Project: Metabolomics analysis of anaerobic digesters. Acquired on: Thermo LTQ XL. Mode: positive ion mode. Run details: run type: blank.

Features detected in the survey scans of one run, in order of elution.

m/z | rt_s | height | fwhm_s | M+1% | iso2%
399.999 | 459 | 9.8e3 | 22 | - | -
164.099 | 459 | 7.3e3 | 15 | - | -
164.049 | 460 | 9.5e3 | 78 | - | -
247.209 | 461 | 2.3e4 | 36 | - | -
419.276 | 461 | 2.0e4 | 15 | - | -
382.028 | 461 | 1.4e4 | 9 | - | -
263.178 | 461 | 7.0e3 | 34 | - | -
128.035 | 461 | 6.3e3 | 12 | - | -
194.572 | 461 | 6.0e3 | 12 | - | -
391.224 | 461 | 5.7e3 | 5 | - | -
507.328 | 461 | 1.3e4 | 13 | - | -
95.060 | 461 | 8.8e3 | 30 | - | -
289.114 | 461 | 7.6e3 | 5 | - | -
358.368 | 462 | 1.7e4 | 15 | - | -
286.106 | 462 | 1.0e4 | 24 | - | -
83.060 | 462 | 8.3e3 | 15 | - | -
151.096 | 462 | 7.6e3 | 25 | - | -
195.122 | 462 | 5.7e3 | 21 | - | -
81.988 | 463 | 2.0e4 | 7 | - | -
232.191 | 463 | 1.4e4 | 18 | - | -
343.296 | 463 | 5.4e3 | 6 | - | -
130.058 | 464 | 5.6e3 | 9 | - | -
166.106 | 465 | 6.8e4 | 76 | - | -
178.125 | 465 | 1.3e4 | 19 | - | -
325.072 | 465 | 8.0e3 | 13 | - | -
207.159 | 466 | 6.2e3 | 6 | - | -
82.052 | 466 | 6.0e3 | 20 | - | -
281.189 | 467 | 5.2e3 | 5 | - | -
120.966 | 468 | 1.9e4 | 5 | - | -
114.091 | 468 | 1.5e4 | 46 | - | -
459.351 | 468 | 7.3e3 | 28 | - | -
146.099 | 468 | 6.1e3 | 28 | - | -
194.117 | 468 | 5.8e3 | 9 | - | -
182.031 | 469 | 6.2e3 | 14 | - | -
64.015 | 470 | 2.8e5 | 20 | - | -
164.107 | 470 | 4.1e4 | 24 | - | -
192.141 | 470 | 2.5e4 | 50 | 20 | -
101.072 | 470 | 2.1e4 | 25 | - | -
95.024 | 470 | 7.3e3 | 10 | - | -
289.113 | 470 | 6.2e3 | 8 | - | -
